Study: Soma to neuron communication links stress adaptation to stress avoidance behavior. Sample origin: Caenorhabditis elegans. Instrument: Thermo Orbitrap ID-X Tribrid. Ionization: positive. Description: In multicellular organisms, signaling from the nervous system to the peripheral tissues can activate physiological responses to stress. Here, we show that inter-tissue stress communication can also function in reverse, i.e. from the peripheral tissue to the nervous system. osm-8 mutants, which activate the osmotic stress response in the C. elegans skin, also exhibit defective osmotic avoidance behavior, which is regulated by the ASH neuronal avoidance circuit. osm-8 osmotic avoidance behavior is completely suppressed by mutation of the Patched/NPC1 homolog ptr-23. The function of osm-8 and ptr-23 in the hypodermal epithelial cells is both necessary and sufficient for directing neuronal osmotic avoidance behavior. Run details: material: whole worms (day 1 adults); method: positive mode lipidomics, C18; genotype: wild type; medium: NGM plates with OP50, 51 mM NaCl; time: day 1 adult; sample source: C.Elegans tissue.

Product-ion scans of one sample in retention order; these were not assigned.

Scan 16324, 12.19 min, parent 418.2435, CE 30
[53.8925,84]; [88.1122,100];
[117.9165,76]; [189.8789,77]

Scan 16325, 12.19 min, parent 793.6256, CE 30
[86.0962,22]; [146.9817,100];
[184.0730,80]; [185.0765,7];
[185.9687,6]; [278.9966,5];
[365.3107,6]; [589.5214,32];
[611.4993,87]; [735.4864,44]

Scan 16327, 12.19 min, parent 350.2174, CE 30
[55.6103,96]; [116.1414,93];
[122.3016,97]; [174.9083,100];
[207.5008,100]

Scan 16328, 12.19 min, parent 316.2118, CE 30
[50.2367,85]; [67.4782,90];
[68.2597,78]; [76.6460,83];
[112.8461,79]; [141.6113,100];
[158.3189,82]; [312.9760,73];
[316.2143,100]

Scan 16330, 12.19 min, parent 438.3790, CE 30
[58.8495,46]; [83.4167,48];
[89.0596,100]; [91.4346,39];
[199.8269,44]; [241.7688,47]

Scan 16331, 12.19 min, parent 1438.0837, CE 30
[184.0733,100]; [585.3904,9];
[646.2542,9]; [654.1911,8];
[734.5784,13]; [1268.6335,8]

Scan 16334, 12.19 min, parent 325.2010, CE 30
[65.9828,94]; [75.6498,100]

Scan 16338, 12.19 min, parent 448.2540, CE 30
[88.1120,100]; [103.1389,54];
[114.0383,51]; [148.1243,54];
[272.1867,51]

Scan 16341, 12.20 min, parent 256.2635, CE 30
[195.5231,21]; [239.1282,36];
[256.2638,100]

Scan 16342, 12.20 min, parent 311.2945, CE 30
[69.9738,92]; [189.8330,92];
[213.1377,100]; [288.8199,79]

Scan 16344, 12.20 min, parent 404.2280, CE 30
[88.1119,100]; [88.9000,78];
[192.9809,76]; [232.9709,86]

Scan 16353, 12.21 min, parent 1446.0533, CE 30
[563.5015,80]; [601.5176,100];
[602.5162,16]; [1063.6375,9]

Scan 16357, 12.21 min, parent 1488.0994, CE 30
[184.0732,100]; [185.0772,6]

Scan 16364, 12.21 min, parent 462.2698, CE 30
[63.1245,70]; [64.2020,63];
[75.2643,63]; [88.1123,100];
[109.7302,78]; [300.7679,70]

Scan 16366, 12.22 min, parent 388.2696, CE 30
[88.1121,100]; [99.9237,37];
[146.9489,37]; [261.7090,37];
[297.6935,35]; [370.4261,37]

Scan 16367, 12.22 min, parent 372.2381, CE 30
[88.1118,100]; [161.0089,35];
[183.0453,32]; [183.2031,32];
[219.2138,43]; [341.1168,40];
[368.0939,35]

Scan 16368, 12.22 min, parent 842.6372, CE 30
[148.8627,6]; [184.0733,100];
[523.4961,7]; [784.5854,9]

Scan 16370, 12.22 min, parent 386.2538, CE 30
[59.0605,37]; [75.9637,33];
[88.1119,100]; [231.2234,39];
[274.3082,38]

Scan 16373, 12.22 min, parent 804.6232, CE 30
[184.0731,100]

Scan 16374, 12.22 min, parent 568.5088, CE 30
[123.1170,73]; [284.1866,61];
[368.3536,100]; [468.3577,43];
[518.8311,46]

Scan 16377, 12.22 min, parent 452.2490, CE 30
[68.7278,62]; [70.2372,64];
[74.9372,69]; [89.0593,100];
[89.8908,62]; [108.1553,58]

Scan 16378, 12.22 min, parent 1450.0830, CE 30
[179.1944,10]; [184.0730,100];
[216.0789,8]; [518.3390,9];
[727.6390,10]

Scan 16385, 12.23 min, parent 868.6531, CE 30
[137.1140,4]; [184.0730,100];
[201.9179,4]; [810.6051,8]

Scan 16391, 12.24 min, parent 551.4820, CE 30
[81.0696,100]; [95.0858,53];
[109.1015,54]; [167.1899,53];
[172.7922,46]; [223.9626,50];
[335.2103,51]

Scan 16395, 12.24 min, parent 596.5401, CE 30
[108.0998,90]; [121.1015,90];
[151.8749,85]; [215.9745,85];
[502.5882,100]; [563.8398,95];
[589.3350,90]

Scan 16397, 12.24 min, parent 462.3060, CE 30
[88.1115,69]; [101.0365,80];
[102.1277,100]; [113.9681,71];
[326.9184,82]; [437.5293,73]

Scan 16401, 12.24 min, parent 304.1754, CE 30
[64.1035,78]; [107.5973,92];
[184.6167,100]; [283.3593,87]

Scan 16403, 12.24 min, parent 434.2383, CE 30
[88.1121,100]; [123.0811,61];
[315.1883,45]; [330.3350,50]

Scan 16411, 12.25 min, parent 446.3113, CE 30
[82.3809,31]; [88.1121,100];
[104.3984,35]; [194.6175,30];
[235.7060,29]; [247.0346,36];
[425.6382,31]

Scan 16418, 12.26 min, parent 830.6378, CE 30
[184.0732,100]; [772.5898,6]

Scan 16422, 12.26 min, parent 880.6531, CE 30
[184.0732,100]; [272.8899,5];
[539.0812,6]; [571.2297,7];
[597.7836,6]; [625.5278,7];
[700.7067,6]; [801.0657,7]

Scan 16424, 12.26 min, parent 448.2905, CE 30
[52.5127,41]; [54.3960,35];
[59.0381,40]; [88.1121,100];
[188.2410,40]

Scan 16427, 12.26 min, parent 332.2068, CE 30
[62.5001,90]; [65.1581,83];
[73.8183,88]; [111.0295,96];
[154.6790,100]; [278.8011,97]

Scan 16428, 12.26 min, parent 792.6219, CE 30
[184.0732,100]; [453.8810,9];
[651.5338,14]

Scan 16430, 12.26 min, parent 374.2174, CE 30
[63.0009,53]; [88.1118,100];
[145.8991,41]; [173.9127,48];
[185.1203,42]; [309.2364,49]

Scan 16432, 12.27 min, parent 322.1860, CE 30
[55.5283,84]; [57.8387,93];
[60.2064,94]; [74.4218,96];
[91.4186,93]; [108.8830,100]

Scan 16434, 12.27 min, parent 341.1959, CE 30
[63.5918,100]; [116.8416,92];
[117.8038,98]; [123.5075,100];
[166.1261,87]; [200.3731,87]

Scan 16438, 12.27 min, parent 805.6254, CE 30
[86.0965,4]; [146.9827,8];
[184.0731,100]; [184.0932,6];
[185.0763,10]; [339.2905,5];
[623.5080,16]

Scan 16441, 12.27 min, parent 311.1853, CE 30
[54.3377,94]; [68.2091,91];
[74.6162,97]; [87.6021,100];
[259.3223,94]

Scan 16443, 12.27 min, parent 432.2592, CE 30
[64.7150,40]; [88.1118,100];
[92.7587,44]; [104.4090,41];
[382.1866,40]

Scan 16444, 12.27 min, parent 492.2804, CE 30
[79.9494,47]; [88.1115,65];
[102.1275,100]; [111.1037,44];
[150.0603,48]; [188.1322,53];
[306.2474,48]

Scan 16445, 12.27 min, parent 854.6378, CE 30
[107.9674,13]; [184.0728,100];
[205.2169,14]; [560.9624,13];
[627.5305,29]

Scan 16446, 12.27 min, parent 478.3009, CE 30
[53.0348,29]; [88.1119,100];
[164.0656,25]; [265.1837,23];
[278.7876,30]; [339.1559,28]

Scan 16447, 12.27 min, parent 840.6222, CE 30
[135.0202,37]; [144.0038,34];
[208.2523,37]; [230.8354,30];
[613.5199,100]; [667.4437,40]

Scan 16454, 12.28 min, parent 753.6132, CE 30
[184.0731,100]; [613.5188,30]

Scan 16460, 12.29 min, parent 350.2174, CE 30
[65.6424,86]; [242.7020,100]

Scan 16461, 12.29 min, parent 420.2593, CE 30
[58.9900,91]; [99.0433,100];
[111.9124,86]; [192.9978,86]

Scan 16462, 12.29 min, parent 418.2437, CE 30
[162.8344,95]; [171.8451,86];
[334.0776,83]; [408.2075,100];
[411.1039,95]

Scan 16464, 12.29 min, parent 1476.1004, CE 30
[184.0731,100]; [772.5882,11]

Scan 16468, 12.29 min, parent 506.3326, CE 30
[85.0833,81]; [88.1120,100];
[120.8730,92]; [376.0197,83]

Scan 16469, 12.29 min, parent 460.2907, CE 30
[52.9385,41]; [71.6953,43];
[74.8281,41]; [112.5031,36];
[159.0658,100]; [232.6937,51];
[334.5270,38]; [383.3136,46]

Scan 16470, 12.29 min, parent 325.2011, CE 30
[64.1503,85]; [90.0341,100];
[139.7300,89]; [196.9843,91];
[299.2172,92]

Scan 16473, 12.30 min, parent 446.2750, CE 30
[59.0480,44]; [87.1151,49];
[88.1118,100]; [125.8520,42];
[232.2898,46]; [311.8743,45]

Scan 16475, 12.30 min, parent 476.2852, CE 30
[145.7463,100]; [210.2986,96]

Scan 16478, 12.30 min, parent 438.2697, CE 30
[56.3993,54]; [62.5959,59];
[96.8379,54]; [114.6814,54];
[133.0858,100]; [172.2190,55];
[298.2625,61]

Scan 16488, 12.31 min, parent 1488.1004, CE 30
[184.0731,100]; [772.5836,12]

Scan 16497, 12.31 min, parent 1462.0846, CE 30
[164.9754,4]; [184.0731,100];
[239.9696,5]; [459.8877,6];
[746.5711,7]

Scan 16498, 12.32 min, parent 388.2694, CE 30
[86.0546,73]; [88.1122,100];
[306.3686,76]; [351.6937,69]

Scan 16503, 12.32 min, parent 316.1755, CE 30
[52.7516,91]; [53.6468,82];
[71.3448,100]; [80.7555,92];
[116.1772,82]; [133.1026,86];
[206.1256,83]

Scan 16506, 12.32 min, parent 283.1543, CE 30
[125.1399,79]; [251.7088,72];
[260.1222,100]

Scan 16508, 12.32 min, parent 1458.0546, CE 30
[464.9048,32]; [505.3299,31];
[563.5072,54]; [601.5190,42];
[613.5253,100]

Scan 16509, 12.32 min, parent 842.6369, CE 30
[112.4660,39]; [119.2150,35];
[122.4371,34]; [143.7068,38];
[146.9815,36]; [184.0740,100]

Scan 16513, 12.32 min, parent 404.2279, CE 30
[67.4356,100]; [75.7099,76];
[88.1123,92]; [102.8931,89];
[174.5809,83]; [250.8553,94]

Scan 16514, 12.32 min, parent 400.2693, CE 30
[102.3809,88]; [190.7393,96];
[265.3363,100]; [272.0481,86]

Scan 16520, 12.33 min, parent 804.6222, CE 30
[95.2984,10]; [174.4183,9];
[184.0733,100]; [217.7221,9];
[782.9080,11]

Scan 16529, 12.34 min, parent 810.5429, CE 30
[184.0732,100]

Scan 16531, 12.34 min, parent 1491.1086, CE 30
[184.0731,100]; [185.0762,14];
[186.0778,6]; [774.5914,6]

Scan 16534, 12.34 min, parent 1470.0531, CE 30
[184.0726,33]; [240.2365,24];
[349.9882,26]; [374.7640,25];
[575.5057,73]; [576.5035,37];
[613.5200,100]; [614.5240,75];
[1092.3990,28]

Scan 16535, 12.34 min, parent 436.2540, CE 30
[68.8074,79]; [70.2421,77];
[73.7976,92]; [89.7471,89];
[94.4144,83]; [95.0191,84];
[135.9269,78]; [167.1408,73];
[177.7705,100]

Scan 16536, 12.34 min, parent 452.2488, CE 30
[61.6973,82]; [100.1771,84];
[140.5640,86]; [278.9021,92];
[294.8086,100]; [326.6069,84]

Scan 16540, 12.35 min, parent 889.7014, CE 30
[184.0731,100]; [300.0157,6];
[301.0159,6]; [504.3472,12];
[772.5847,14]

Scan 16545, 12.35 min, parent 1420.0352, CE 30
[563.5030,100]; [571.0217,14];
[575.5012,95]; [576.4941,15];
[624.8442,14]; [770.1744,14]

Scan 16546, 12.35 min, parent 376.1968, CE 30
[56.0355,81]; [79.2339,84];
[106.2384,71]; [122.5847,75];
[307.4265,83]; [332.6967,100]

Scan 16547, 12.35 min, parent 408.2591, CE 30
[60.7596,91]; [67.4187,84];
[69.8013,91]; [74.4452,88];
[106.4793,100]; [124.8347,86];
[216.5110,97]

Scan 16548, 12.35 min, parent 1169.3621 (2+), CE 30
[184.0731,100]; [490.3289,6];
[504.3452,15]; [589.5176,7];
[611.5012,14]; [735.4973,16];
[772.5829,19]; [773.5920,12];
[794.5659,37]; [795.5662,14]

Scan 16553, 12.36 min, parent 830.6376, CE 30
[184.0731,100]; [772.5845,8]

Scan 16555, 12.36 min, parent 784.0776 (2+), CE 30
[184.0732,100]

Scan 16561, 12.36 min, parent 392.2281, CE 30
[57.0697,15]; [149.0233,100];
[150.0269,50]; [204.8892,12]

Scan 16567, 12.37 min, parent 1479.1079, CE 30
[178.9787,5]; [184.0731,100];
[185.0772,18]; [524.9947,5];
[626.0627,6]; [773.5801,6];
[874.6164,6]

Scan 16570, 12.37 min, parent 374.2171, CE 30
[55.5881,78]; [91.4589,97];
[95.2581,78]; [113.3445,74];
[152.7527,99]; [169.0860,79];
[190.5207,77]; [198.0110,75];
[233.1315,81]; [237.5606,100]

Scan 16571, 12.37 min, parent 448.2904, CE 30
[50.6898,82]; [163.5937,98];
[354.3748,98]; [387.0328,100]

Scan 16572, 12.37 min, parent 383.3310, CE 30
[86.9933,26]; [102.1365,23];
[106.9171,22]; [160.9871,22];
[226.8996,25]; [260.0353,23];
[296.9747,24]; [383.3304,100]

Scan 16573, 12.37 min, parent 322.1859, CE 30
[52.5768,100]; [91.2121,82];
[109.7197,81]; [115.5358,95];
[130.2570,100]; [267.6772,90]

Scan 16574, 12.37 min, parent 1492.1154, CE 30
[184.0733,100]; [185.0773,17];
[186.0779,9]; [202.0519,5];
[256.2855,5]; [527.1217,6];
[528.1376,5]; [739.2648,6]

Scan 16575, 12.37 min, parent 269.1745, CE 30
[56.4267,79]; [67.6152,84];
[82.7593,91]; [89.4031,88];
[125.8381,82]; [144.9447,91];
[206.6311,100]

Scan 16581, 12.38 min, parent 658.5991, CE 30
[89.0597,100]; [133.0865,94];
[480.1184,40]; [592.0497,44]

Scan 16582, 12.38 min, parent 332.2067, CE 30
[79.6668,95]; [84.7097,89];
[110.7304,92]; [120.0712,79];
[127.5789,100]; [155.2837,94]

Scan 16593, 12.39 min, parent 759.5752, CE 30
[184.0731,100]; [590.5257,4]

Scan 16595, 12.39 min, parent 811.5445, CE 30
[86.0962,5]; [184.0731,100];
[185.0768,11]

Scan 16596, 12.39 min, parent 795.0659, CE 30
[86.0963,21]; [146.9816,100];
[589.5183,24]; [590.5209,10];
[611.5003,49]; [612.5034,21];
[735.4922,26]; [736.4961,12]

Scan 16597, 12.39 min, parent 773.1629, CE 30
[184.0733,100]; [185.0765,4]

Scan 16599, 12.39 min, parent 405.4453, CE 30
[57.0699,68]; [69.0699,35];
[83.0856,54]; [85.1007,30];
[92.1245,33]; [95.1005,26];
[97.1012,100]; [111.1170,62]

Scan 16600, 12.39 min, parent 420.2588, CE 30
[51.6137,80]; [62.0658,78];
[66.7765,85]; [79.7085,100];
[97.8734,77]; [129.5979,82];
[139.0247,76]; [141.3775,79];
[142.4481,81]

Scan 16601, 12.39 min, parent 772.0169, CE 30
[184.0733,100]

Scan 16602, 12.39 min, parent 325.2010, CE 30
[97.9431,83]; [138.0267,79];
[154.8518,100]; [252.7763,83]

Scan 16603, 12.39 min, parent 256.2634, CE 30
[53.9476,17]; [75.4853,19];
[88.6062,19]; [118.8632,18];
[183.6436,21]; [186.2751,18];
[256.2630,100]

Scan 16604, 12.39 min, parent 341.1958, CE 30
[53.9543,94]; [206.3775,100];
[265.2201,97]

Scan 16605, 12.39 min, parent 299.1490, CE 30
[56.2627,71]; [116.4874,86];
[157.4546,67]; [213.1390,100];
[284.4181,70]

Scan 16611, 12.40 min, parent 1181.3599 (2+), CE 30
[184.0724,20]; [205.0247,14];
[589.5239,23]; [611.5047,70];
[612.4993,34]; [706.2338,14];
[735.4976,47]; [736.4988,43];
[794.5621,100]; [795.5733,59]

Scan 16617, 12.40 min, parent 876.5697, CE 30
[101.8679,25]; [146.9819,100];
[184.0738,60]; [409.7853,28];
[611.5031,88]; [645.2639,26];
[735.5023,39]; [794.5693,87]
